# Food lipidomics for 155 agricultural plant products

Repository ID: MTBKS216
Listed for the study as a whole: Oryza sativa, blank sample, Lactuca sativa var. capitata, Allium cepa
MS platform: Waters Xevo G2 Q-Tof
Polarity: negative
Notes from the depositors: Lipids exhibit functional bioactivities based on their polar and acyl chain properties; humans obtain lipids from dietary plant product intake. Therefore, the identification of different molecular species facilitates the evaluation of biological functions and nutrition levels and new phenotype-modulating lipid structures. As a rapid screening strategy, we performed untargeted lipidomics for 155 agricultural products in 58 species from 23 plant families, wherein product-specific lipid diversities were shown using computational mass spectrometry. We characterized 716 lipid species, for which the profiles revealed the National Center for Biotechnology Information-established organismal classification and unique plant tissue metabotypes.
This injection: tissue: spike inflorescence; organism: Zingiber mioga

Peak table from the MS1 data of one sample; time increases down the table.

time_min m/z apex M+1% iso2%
5.82 871.6607 8.1e2 - -
5.82 320.7150 3.9e2 - -
5.82 999.7177 8.9e2 - -
5.82 958.7314 7.8e2 - -
5.82 101.9357 6.1e2 - -
5.82 921.6818 5.6e2 - -
5.82 1092.7233 3.8e2 - -
5.82 815.6243 3.2e2 - -
5.82 1063.6827 7.1e2 - -
5.82 1043.7615 6.4e2 - -
5.82 106.0403 4.6e2 - -
5.82 1069.7232 3.2e2 - -
5.83 696.4766 7.0e2 - -
5.83 1092.8161 5.0e2 - -
5.83 674.4807 5.0e2 - -
5.83 978.7100 4.6e2 93 -
5.83 874.6407 2.6e2 - -
5.83 1008.7441 6.6e2 - -
5.83 1009.7307 5.0e2 - -
5.83 1025.7566 4.9e2 - -
5.83 144.8842 3.3e2 - -
5.83 1000.7405 2.8e2 - -
5.84 1001.7289 1.1e3 67 47
5.84 701.6128 3.9e2 - -
5.84 1079.7351 7.1e2 - -
5.84 699.4966 6.0e2 - -
5.84 814.5973 5.6e2 - -
5.84 887.6726 5.0e2 - -
5.84 881.6581 3.9e2 - -
5.84 1136.8103 3.0e2 - -
5.84 918.7044 2.9e2 - -
5.84 1356.9375 2.8e2 - -
5.85 1007.7345 7.1e2 - -
5.85 1058.7648 6.2e2 - -
5.85 715.6156 6.1e2 - -
5.85 195.8106 4.4e2 - -
5.85 831.6216 4.1e2 - -
5.85 747.6405 3.4e2 - -
5.85 317.2101 8.6e2 - -
5.85 1093.8224 4.6e2 - -
5.85 1084.7822 3.0e2 - -
5.85 922.6773 3.6e2 - -
5.85 1003.7533 2.7e2 - -
5.86 1025.7411 5.6e2 - -
5.86 977.7232 5.5e2 - -
5.86 994.7097 4.5e2 - -
5.86 557.4889 2.7e2 - -
5.86 780.5978 7.5e2 - -
5.86 802.5639 5.7e2 - -
5.86 1316.9336 4.3e2 - -
5.86 767.6789 3.8e2 - -
5.86 886.6604 3.6e2 - -
5.87 719.6210 1.1e3 - -
5.87 886.6491 6.5e2 27 -
5.87 849.6245 2.8e2 - -
5.87 659.4884 5.9e2 - -
5.87 322.7163 4.4e2 - -
5.87 921.6938 4.4e2 - -
5.88 197.8079 8.9e2 - -
5.88 669.4495 8.9e2 37 -
5.88 320.7234 6.6e2 - -
5.88 922.7083 6.4e2 - -
5.88 1399.9148 6.1e2 - -
5.88 660.4969 4.9e2 - -
5.88 121.0379 2.9e2 - -
5.88 720.6102 1.1e3 - -
5.88 721.6243 6.4e2 - -
5.88 673.4751 6.1e2 - -
5.88 1400.9355 5.0e2 - -
5.88 1025.7207 4.9e2 - -
5.88 952.7266 4.4e2 - -
5.88 1314.9375 3.7e2 - -
5.88 485.2813 4.0e2 - -
5.88 831.6313 4.0e2 - -
5.88 716.6219 3.7e2 - -
5.88 531.4787 3.1e2 - -
5.89 747.5688 8.5e2 - -
5.89 109.0374 7.8e2 - -
5.89 888.6626 7.1e2 - -
5.89 696.4634 6.9e2 - -
5.89 1146.8231 4.0e2 92 -
5.89 801.5624 3.9e2 - -
5.89 1144.8038 4.1e2 - -
5.89 1001.7401 4.1e2 - -
5.89 980.7239 3.5e2 - -
5.89 724.6541 2.6e2 - -
5.90 299.2013 9.3e2 - -
5.90 700.5049 3.9e2 - -
5.91 1024.7401 8.8e2 - -
5.91 950.6719 4.4e2 - -
5.91 485.2907 3.6e2 - -
5.92 852.6921 9.8e2 - -
5.92 889.6717 8.6e2 - -
5.92 1136.7910 5.4e2 - -
5.92 1070.7881 4.8e2 - -
5.92 922.6879 3.7e2 - -
5.93 740.6353 8.9e2 - -
5.93 730.6141 8.3e2 - -
5.95 901.6688 1.0e3 - -
5.95 1025.7503 6.8e2 - -
5.95 827.6116 6.1e2 - -
5.95 1137.8091 4.3e2 68 -
5.95 749.6526 2.8e2 - -
5.97 618.5610 7.2e2 - -
5.97 1012.6862 6.1e2 - -
5.97 897.6807 5.8e2 - -
5.97 1124.7919 4.6e2 - -
5.97 1091.7428 4.2e2 - -
5.99 1332.9389 6.4e2 - -
5.99 1401.9511 5.1e2 - -
5.99 860.6412 3.9e2 - -
5.99 997.6961 3.5e2 - -
5.99 670.4651 2.8e2 - -
6.00 1030.7850 4.6e2 - -
6.00 989.7346 4.1e2 57 -
6.00 926.6977 3.7e2 - -
6.00 953.7234 2.9e2 - -
6.01 1315.9316 5.3e2 - -
6.01 920.6965 3.5e2 - -
6.01 862.6509 3.2e2 - -
6.02 1136.7978 1.0e3 - -
6.02 860.6542 8.7e2 - -
6.02 826.6143 5.7e2 - -
6.02 930.7186 5.4e2 - -
6.02 1171.8338 4.6e2 - -
6.03 1044.7618 4.5e2 - -
6.03 1177.8602 3.6e2 - -
6.03 1180.8709 3.5e2 - -
6.03 912.6826 2.9e2 - -
6.04 180.8401 1.1e3 - -
6.04 1168.8301 1.0e3 - -
6.04 977.7317 6.3e2 86 -
6.04 835.6247 5.7e2 70 -
6.04 588.5109 1.1e3 - -
6.04 123.0553 4.8e2 - -
6.04 843.6440 4.5e2 - -
6.04 943.6767 4.3e2 - -
6.04 121.0380 3.2e2 - -
6.04 1088.7636 2.7e2 - -
6.04 746.5802 9.6e2 - -
6.04 1196.8679 6.6e2 33 -
6.04 814.6381 5.8e2 - -
6.04 925.7010 5.5e2 - -
6.04 602.5271 5.2e2 - -
6.04 197.8098 4.1e2 - -
6.04 1142.8019 4.0e2 - -
6.04 1329.9152 3.9e2 - -
6.04 971.7121 3.1e2 - -
6.05 1124.7893 8.2e2 55 35
6.05 1170.8240 6.7e2 - -
6.05 674.4932 6.6e2 - -
6.05 861.6467 4.1e2 - -
6.05 1068.6995 4.1e2 - -
6.05 859.6517 3.8e2 - -
6.05 517.4625 3.4e2 - -
6.05 669.4543 8.8e2 - -
6.05 1196.8436 3.1e2 - -
6.06 693.4469 5.7e2 - -
6.06 1052.7715 3.1e2 - -
6.06 1178.8611 1.1e3 - -
6.07 1152.8325 1.0e3 - -
6.07 1195.8476 6.1e2 - -
6.07 197.8060 4.7e2 - -
6.07 1292.8396 4.4e2 - -
6.07 949.7148 3.7e2 - -
6.07 1089.7540 3.7e2 - -
6.07 1094.6978 7.8e2 - -
6.07 900.6884 5.5e2 - -
6.07 670.4629 4.6e2 - -
6.07 514.4982 4.1e2 - -
6.07 317.2141 8.8e2 - -
6.07 320.7194 5.6e2 - -
6.07 980.7328 5.1e2 - -
6.07 1185.8355 4.1e2 - -
6.07 847.6539 3.8e2 - -
6.07 628.5405 3.0e2 - -
6.08 559.4793 7.8e2 46 -
6.08 1040.7791 3.3e2 - -
6.08 1077.7569 2.8e2 - -
6.08 979.7422 5.1e2 - -
6.08 1125.8018 5.0e2 - -
6.08 1154.8315 3.7e2 - -
6.08 888.6833 3.5e2 - -
6.08 1328.9088 3.0e2 - -
6.09 672.4697 1.1e3 59 43
6.09 698.4851 1.0e3 - -
6.09 871.6713 8.6e2 - -
6.09 858.6575 6.4e2 - -
6.09 997.7275 6.0e2 - -
6.09 661.5038 3.8e2 - -
6.09 134.0372 2.7e2 - -
6.09 699.4991 8.2e2 - -
6.09 872.6621 7.6e2 - -
6.09 627.5398 6.0e2 - -
6.09 970.7078 5.9e2 53 -
6.09 1075.7581 5.1e2 - -
6.09 954.7111 4.8e2 - -
6.09 1009.7532 3.9e2 - -
6.09 1162.8735 3.8e2 - -
6.10 635.4957 5.7e2 49 -
